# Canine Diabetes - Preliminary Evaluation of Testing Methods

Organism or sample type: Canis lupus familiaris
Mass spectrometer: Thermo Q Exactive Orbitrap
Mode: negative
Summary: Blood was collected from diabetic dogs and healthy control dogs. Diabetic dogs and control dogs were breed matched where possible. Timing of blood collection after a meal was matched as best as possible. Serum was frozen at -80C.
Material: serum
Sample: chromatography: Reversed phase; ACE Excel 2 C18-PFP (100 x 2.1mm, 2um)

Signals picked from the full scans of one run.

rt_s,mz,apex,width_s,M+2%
204,378.0116,4.0e4,7,-
206,121.0296,1.2e5,32,-
208,144.0666,4.8e4,8,-
208,172.9405,2.4e5,271,-
210,89.0752,9.7e4,8,-
210,88.9013,4.4e4,11,-
210,228.0336,3.9e4,5,-
212,177.0226,4.1e4,7,-
213,263.0229,9.6e4,15,-
213,240.9278,1.3e5,225,-
213,160.0616,4.6e4,6,-
217,89.0107,1.8e5,9,-
217,129.0194,1.2e5,11,-
219,222.9470,9.1e4,266,-
219,286.9333,3.6e4,35,-
220,88.9663,2.1e5,4,-
220,213.0381,3.4e4,7,-
221,312.8951,4.5e4,52,-
221,145.0506,3.1e5,6,-
221,127.0400,3.9e4,7,-
226,162.0595,5.7e4,6,-
227,114.0561,5.0e4,6,-
229,142.0509,4.5e5,7,-
229,418.9029,1.9e5,255,-
229,176.9616,6.0e4,213,-
230,88.9653,2.2e5,18,-
230,219.0774,1.0e5,6,-
232,202.1197,4.0e4,6,-
233,89.0749,1.1e5,7,-
233,88.9014,4.4e4,10,-
234,143.0348,7.1e4,8,-
235,89.0096,2.2e5,64,-
236,88.8992,8.8e4,4,-
238,518.9009,4.7e4,16,-
238,120.0019,3.6e4,14,-
240,189.0543,6.7e4,17,-
241,318.9439,2.0e5,16,-
241,266.9447,4.8e4,19,-
241,222.9916,4.2e4,12,-
241,422.8962,3.3e4,10,-
241,400.9615,3.4e5,12,13
241,204.9802,3.0e5,22,-
241,424.0377,2.0e5,10,-
241,202.9651,1.6e5,13,-
241,246.9449,1.4e5,17,-
241,197.8080,1.4e5,13,-
241,189.9741,6.8e4,17,-
241,123.0088,6.2e4,13,-
241,308.9152,5.2e4,28,-
241,324.9864,3.6e4,16,-
242,79.9566,2.4e5,17,-
242,378.9796,1.4e5,10,-
242,195.8107,1.1e5,13,-
242,257.8191,7.1e4,15,-
242,255.8223,7.1e4,22,-
242,199.8048,6.2e4,13,-
242,324.9615,6.1e4,15,-
242,170.8332,3.9e4,16,-
242,220.9757,3.8e4,13,-
242,258.9694,3.6e4,9,-
243,89.0237,3.6e5,12,-
243,109.0287,2.1e5,14,-
243,108.0210,1.2e5,13,-
243,210.9675,1.0e5,16,-
243,362.9342,9.7e4,15,-
243,412.9407,8.7e4,17,-
243,268.9415,4.4e4,10,-
243,203.9729,4.3e4,13,-
243,153.0227,3.6e4,9,-
244,185.0430,6.8e4,5,-
244,903.6544,4.2e4,16,-
244,206.9966,3.8e4,11,-
244,368.9509,3.6e4,14,-
244,406.9234,1.7e5,16,-
244,248.9418,4.4e4,12,-
244,328.9583,4.4e4,17,-
244,425.0408,3.6e4,9,-
245,250.9866,1.2e5,15,-
245,257.9770,4.5e4,16,-
246,332.9001,3.5e4,11,-
247,298.9167,2.9e5,56,-
249,88.9656,2.2e5,33,-
249,92.0066,1.5e5,83,-
249,89.0751,9.3e4,5,-
252,260.0232,2.3e5,10,-
252,128.9805,1.0e5,259,-
252,176.9360,7.3e4,299,-
253,188.0928,1.2e5,7,-
253,115.0401,8.4e4,16,-
256,297.1191,6.5e4,6,-
257,92.0066,1.3e5,14,-
259,142.0510,6.5e4,8,-
260,263.9391,3.3e4,92,-
261,246.9704,5.5e4,160,-
262,216.9300,1.6e5,270,-
264,88.9012,6.3e4,27,-
264,128.0354,3.5e4,14,-
268,136.9323,4.2e4,41,-
268,89.0237,3.2e5,76,-
269,88.8992,9.5e4,9,-
271,319.0668,5.1e4,6,-
273,228.9600,3.9e5,269,-
273,84.9903,1.7e5,299,-
273,186.9648,1.7e5,287,-
273,424.9202,6.5e4,122,-
273,352.9309,4.5e4,108,-
274,262.9356,4.7e5,264,-
274,202.9414,2.3e5,263,-
274,530.8798,4.2e4,113,-
275,240.9105,8.0e4,257,-
279,88.9657,2.1e5,14,-
279,156.9626,4.1e4,225,-
280,307.9289,9.3e4,250,-
281,196.9206,9.7e4,211,-
281,290.9481,5.1e4,216,-
282,131.0350,1.3e5,7,-
282,252.9069,3.7e4,17,-
284,89.0766,6.0e4,5,-
285,89.0097,2.4e5,101,-
285,152.9586,3.6e4,86,-
286,88.8989,8.2e4,5,-
287,89.0752,1.1e5,5,-
287,256.9551,5.5e4,101,-
287,162.9883,4.4e4,119,-
288,160.8420,3.2e5,17,-
288,162.8391,3.1e5,17,-
288,198.9363,1.7e5,220,-
288,164.8361,9.1e4,18,-
288,188.0927,6.8e4,8,-
288,410.0936,3.8e4,9,-
288,170.9743,3.6e4,12,-
289,232.9744,3.0e5,19,-
289,404.0810,7.0e4,9,-
289,197.8079,5.6e4,14,-
289,232.0825,5.1e4,7,-
289,203.9830,4.9e4,30,-
289,230.1147,3.7e4,7,-
290,231.9781,7.8e4,19,-
290,144.1030,6.8e4,9,-
290,248.1137,5.4e4,9,-
290,510.0410,4.1e4,8,-
290,316.1012,3.4e4,8,-
290,292.1039,5.5e4,8,-
291,88.9650,2.2e5,14,-
292,255.8220,6.8e4,17,-
292,195.8111,5.1e4,9,-
293,100.9879,1.5e5,92,-
293,257.8190,6.3e4,20,-
293,210.9723,4.3e4,13,-
295,117.0557,2.6e5,7,-
295,299.9174,3.9e4,26,-
297,232.0283,8.0e4,6,-
297,144.0666,4.3e4,7,-
297,88.9014,3.3e4,6,-
300,180.9990,4.1e4,134,-
304,88.8990,6.9e4,8,-
305,88.9659,2.2e5,14,-
305,89.0751,1.2e5,7,-
309,203.0562,5.3e4,8,-
309,302.8983,3.4e4,60,-
309,340.9372,3.7e4,57,-
310,144.9449,3.3e4,108,-
315,328.9076,4.0e4,106,-
317,88.9010,7.0e4,8,-
317,284.9176,6.7e4,224,-
317,89.0765,6.7e4,8,-
317,117.0557,5.8e4,9,-
318,201.9686,1.5e5,306,-
321,334.9209,1.2e5,261,-
321,330.9233,4.6e4,107,-
322,235.0822,3.0e5,9,-
323,153.0227,1.1e5,14,-
324,134.9938,2.5e5,304,-
327,88.8991,9.0e4,8,-
327,89.0749,1.1e5,10,-
328,88.9655,2.2e5,27,-
330,374.9126,5.4e4,227,-
332,230.9757,3.5e4,105,-
335,224.9627,6.9e4,229,-
338,220.0648,8.0e4,10,-
339,88.9657,2.1e5,13,-
339,145.0506,9.6e4,10,-
340,89.0111,1.4e5,7,-
341,266.0894,3.2e5,6,-
341,100.9879,1.5e5,15,-
341,380.0822,1.2e5,7,19
341,364.0691,7.2e4,6,-
342,402.0902,2.5e5,6,-
342,310.0793,4.8e4,6,-
342,329.0849,4.3e4,9,-
342,367.1004,3.3e4,6,-
343,159.0423,8.3e4,9,-
344,164.9568,6.1e4,161,-
345,185.0431,8.6e4,6,-
346,87.0450,3.7e4,6,-
348,92.0067,1.5e5,105,-
351,220.0648,1.4e5,6,-
353,245.1141,1.4e5,5,-
353,100.9879,1.0e5,11,-
353,210.9720,4.5e4,4,-
